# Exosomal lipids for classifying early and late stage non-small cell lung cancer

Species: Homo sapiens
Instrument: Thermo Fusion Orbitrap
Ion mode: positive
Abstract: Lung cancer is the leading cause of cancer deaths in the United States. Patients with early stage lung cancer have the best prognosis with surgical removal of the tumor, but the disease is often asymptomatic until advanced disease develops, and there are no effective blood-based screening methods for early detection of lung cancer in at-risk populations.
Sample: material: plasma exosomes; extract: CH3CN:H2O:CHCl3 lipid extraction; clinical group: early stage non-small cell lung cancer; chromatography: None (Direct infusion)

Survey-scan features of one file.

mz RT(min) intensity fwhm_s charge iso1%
1214.884 4.28 5.5e4 48 - -
629.862 4.28 5.3e4 108 - -
514.875 4.28 4.3e4 22 - -
600.882 4.37 5.8e4 54 - -
444.405 4.37 3.2e4 54 - -
897.730 4.46 1.4e5 48 - -
920.719 4.46 4.4e4 48 - -
796.585 4.46 4.3e4 38 - -
689.555 4.46 4.1e4 27 - -
863.789 4.46 3.8e4 43 - -
217.195 4.64 3.6e4 43 - -
500.905 4.64 3.3e4 38 - -
664.887 4.73 4.9e4 232 - -
256.962 4.73 4.3e4 75 - -
638.572 4.73 3.9e4 48 - -
879.741 4.82 5.3e5 27 - -
300.202 4.82 2.9e5 92 - -
926.817 4.82 8.0e4 43 - -
795.609 4.82 5.2e4 286 - -
251.164 4.82 4.7e4 140 - -
253.180 4.82 4.1e4 92 - -
185.117 4.82 4.0e4 54 - -
806.508 4.91 4.3e4 59 - -
697.849 4.91 4.1e4 48 - -
528.912 5.00 8.5e4 86 - -
596.899 5.00 7.7e4 237 - -
460.924 5.00 7.3e4 259 - -
284.910 5.00 6.1e4 151 - -
354.895 5.00 5.9e4 194 - -
616.816 5.00 5.5e4 215 - -
744.852 5.00 5.4e4 97 - -
462.873 5.00 4.6e4 199 - -
805.155 5.00 4.5e4 189 - -
625.851 5.00 3.2e4 43 - -
404.915 5.09 6.2e4 124 - -
739.650 5.18 5.5e4 463 - -
258.170 5.18 4.9e4 48 - -
268.191 5.18 4.4e4 22 - -
761.580 5.18 4.3e4 59 - -
223.096 5.18 4.2e4 81 - -
760.219 5.18 4.1e4 32 - -
193.159 5.18 3.6e4 27 - -
773.588 5.18 3.5e4 38 - -
1330.068 5.27 5.4e4 97 - -
759.587 5.27 4.4e4 43 - -
725.557 5.27 3.4e4 59 - -
877.805 5.63 9.4e5 135 - -
879.741 5.63 5.3e5 81 - -
300.202 5.63 4.0e5 38 - -
810.601 5.72 8.0e5 108 - -
761.588 5.72 5.6e5 189 - -
898.786 5.72 5.4e5 108 - -
368.425 5.72 4.6e5 108 1 29
926.817 5.72 9.2e4 59 - -
522.597 5.72 6.3e4 135 - -
340.394 5.72 6.2e4 97 - -
310.201 5.72 4.1e4 48 - -
220.182 5.72 3.8e4 59 - -
823.485 5.72 3.4e4 48 - -
538.539 5.81 5.4e4 102 - -
432.368 5.81 4.6e4 54 - -
796.585 5.81 4.1e4 43 - -
269.175 5.81 4.0e4 32 - -
890.817 5.81 3.7e4 86 - -
236.209 5.90 6.6e4 269 - -
400.379 5.90 4.6e4 48 - -
217.195 5.90 3.5e4 32 - -
542.927 6.08 1.2e5 167 - -
1315.203 6.08 5.8e4 70 - -
683.491 6.08 5.2e4 59 - -
494.405 6.08 4.7e4 65 - -
801.685 6.08 4.7e4 280 - -
927.741 6.08 4.3e4 92 - -
610.915 6.17 1.3e5 156 - -
678.902 6.17 8.6e4 145 - -
301.211 6.17 7.3e4 113 - -
431.917 6.17 7.0e4 119 - -
923.746 6.17 6.4e4 382 - -
582.863 6.17 5.8e4 38 - -
205.159 6.17 5.4e4 490 - -
204.093 6.17 4.7e4 86 - -
193.159 6.17 4.3e4 65 - -
746.890 6.17 4.1e4 59 - -
898.786 6.26 5.2e5 27 - -
701.410 6.26 2.3e5 210 1 44
897.731 6.26 1.7e5 102 - -
376.298 6.26 8.1e4 156 - -
384.223 6.26 7.7e4 124 - -
271.282 6.26 6.6e4 350 - -
551.632 6.26 6.2e4 194 - -
582.465 6.26 5.9e4 102 - -
338.238 6.26 5.4e4 81 - -
795.609 6.26 5.4e4 48 - -
891.684 6.26 5.2e4 140 - -
253.143 6.26 5.0e4 43 - -
740.552 6.26 4.9e4 86 - -
195.138 6.26 4.1e4 48 - -
222.157 6.26 4.1e4 70 - -
877.805 6.35 1.0e6 65 - -
895.715 6.35 3.5e5 167 1 51
